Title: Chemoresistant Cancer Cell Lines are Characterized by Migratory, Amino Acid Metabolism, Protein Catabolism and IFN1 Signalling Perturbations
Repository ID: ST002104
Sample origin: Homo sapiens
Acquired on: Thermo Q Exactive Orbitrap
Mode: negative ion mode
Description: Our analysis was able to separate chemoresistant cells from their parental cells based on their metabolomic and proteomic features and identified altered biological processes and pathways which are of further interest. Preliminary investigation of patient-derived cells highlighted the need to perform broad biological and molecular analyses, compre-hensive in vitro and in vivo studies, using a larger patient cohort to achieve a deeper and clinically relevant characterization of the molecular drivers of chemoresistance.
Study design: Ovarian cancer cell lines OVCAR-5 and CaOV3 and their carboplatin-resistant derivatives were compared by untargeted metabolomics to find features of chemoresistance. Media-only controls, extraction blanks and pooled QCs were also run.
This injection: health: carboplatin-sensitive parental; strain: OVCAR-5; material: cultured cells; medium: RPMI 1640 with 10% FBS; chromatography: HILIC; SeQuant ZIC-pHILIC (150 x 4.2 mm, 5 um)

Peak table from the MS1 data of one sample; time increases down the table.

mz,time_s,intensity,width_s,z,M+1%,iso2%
426.8389,928,8.8e5,7,-,-,-
536.7774,928,8.1e5,13,-,-,-
282.8741,928,6.9e5,25,-,-,-
393.8935,928,6.8e5,6,-,-,-
341.8705,928,6.1e5,7,-,-,-
370.8501,928,5.0e5,6,-,-,-
520.7813,928,4.8e5,14,-,-,-
405.8436,929,2.5e6,7,-,-,-
388.8384,929,2.1e6,21,-,-,-
488.8037,929,1.5e6,8,-,-,-
454.8172,929,1.4e6,8,-,-,-
455.8183,929,1.4e6,7,-,-,-
542.8073,929,1.3e6,7,-,-,-
487.8048,929,1.1e6,14,-,-,-
460.7942,929,1.0e6,18,-,-,-
383.8380,929,9.6e5,13,-,-,-
432.8135,929,9.4e5,12,-,-,-
476.8152,929,8.7e5,7,-,-,-
349.8539,929,8.1e5,6,-,-,-
511.8068,929,6.7e5,9,-,-,-
308.8980,929,5.3e5,16,-,-,-
373.8566,930,2.1e6,6,-,-,-
670.7548,930,1.9e6,10,-,-,-
406.8422,930,1.7e6,7,-,-,-
712.7443,930,1.7e6,5,-,-,-
434.8229,930,1.5e6,12,-,-,-
816.7113,930,1.4e6,5,-,-,-
435.8217,930,1.3e6,11,-,-,-
264.9082,930,1.2e6,19,-,-,-
425.8395,930,1.1e6,6,-,-,-
319.8761,930,1.1e6,13,-,-,-
1046.6055,930,1.1e6,15,-,-,-
478.8220,930,1.0e6,5,-,-,-
520.8258,930,1.0e6,6,-,-,-
222.9153,930,1.0e6,23,-,-,-
860.7003,930,9.9e5,7,-,-,-
320.8745,930,9.7e5,11,-,-,-
882.6867,930,8.7e5,7,-,-,-
1152.5659,930,6.1e5,5,-,-,-
448.8338,930,5.3e5,5,-,-,-
512.8049,930,5.2e5,5,-,-,-
474.8188,930,4.4e5,4,-,-,-
418.8555,931,2.5e6,8,1,23,-
555.8096,931,1.8e6,6,-,-,-
323.8827,931,1.8e6,5,-,-,-
335.9350,931,1.6e6,10,-,-,-
776.7164,931,1.6e6,9,-,-,-
502.8373,931,1.0e6,6,-,-,-
407.8653,931,9.2e5,7,-,-,-
508.8022,931,9.1e5,12,-,-,-
471.8372,931,8.7e5,4,-,-,-
479.8217,931,8.3e5,5,-,-,-
247.9820,931,7.3e5,8,-,-,-
489.8280,931,6.9e5,5,-,-,-
344.8773,932,1.9e6,7,-,-,-
641.7745,932,1.6e6,5,-,-,-
377.8631,932,1.6e6,7,-,-,-
513.8287,932,1.5e6,5,1,48,-
397.8588,932,1.4e6,6,-,-,-
714.7548,932,1.3e6,5,-,-,-
661.7733,932,1.3e6,5,-,-,-
163.9996,932,1.0e6,11,-,-,-
365.8733,932,1.0e6,7,-,-,-
767.7434,932,9.3e5,5,-,-,-
588.7939,932,9.2e5,6,-,-,-
212.9989,932,8.8e5,16,-,-,-
547.8631,932,7.2e5,9,-,-,-
480.8537,932,7.0e5,14,-,-,-
525.8804,932,6.7e5,5,-,-,-
820.7185,932,6.2e5,4,-,-,-
481.8918,932,6.1e5,5,-,-,-
202.1527,932,5.7e5,21,-,-,-
441.8957,933,1.5e6,10,-,-,-
608.7956,933,1.2e6,6,-,-,-
173.0064,933,1.0e6,27,-,-,-
544.8291,933,9.0e5,5,-,-,-
269.9638,934,1.9e6,11,-,-,-
232.7635,934,1.3e6,15,-,-,-
234.9807,934,1.2e6,29,-,-,-
300.9526,934,9.1e5,23,-,-,-
375.9276,934,8.4e5,11,-,-,-
229.9711,934,7.7e5,10,-,-,-
207.9892,934,7.2e5,11,-,-,-
406.9164,934,6.5e5,5,-,-,-
630.7843,934,5.9e5,4,-,-,-
92.0672,934,5.6e5,15,-,-,-
103.4109,934,5.6e5,15,-,-,-
129.0166,935,2.1e6,45,-,-,-
315.4009,935,9.4e5,20,-,-,-
150.9621,935,9.1e5,35,-,-,-
838.0529,935,7.0e5,5,-,-,-
216.9702,935,5.9e5,21,-,-,-
150.9986,935,4.5e5,26,-,-,-
96.9879,936,1.8e6,10,-,-,-
186.9726,936,1.0e6,11,-,-,-
909.7088,936,9.5e5,21,-,-,-
898.2055,936,7.3e5,4,-,-,-
272.9366,936,6.8e5,6,-,-,-
337.8970,936,5.6e5,5,-,-,-
290.9323,936,4.7e5,7,-,-,-
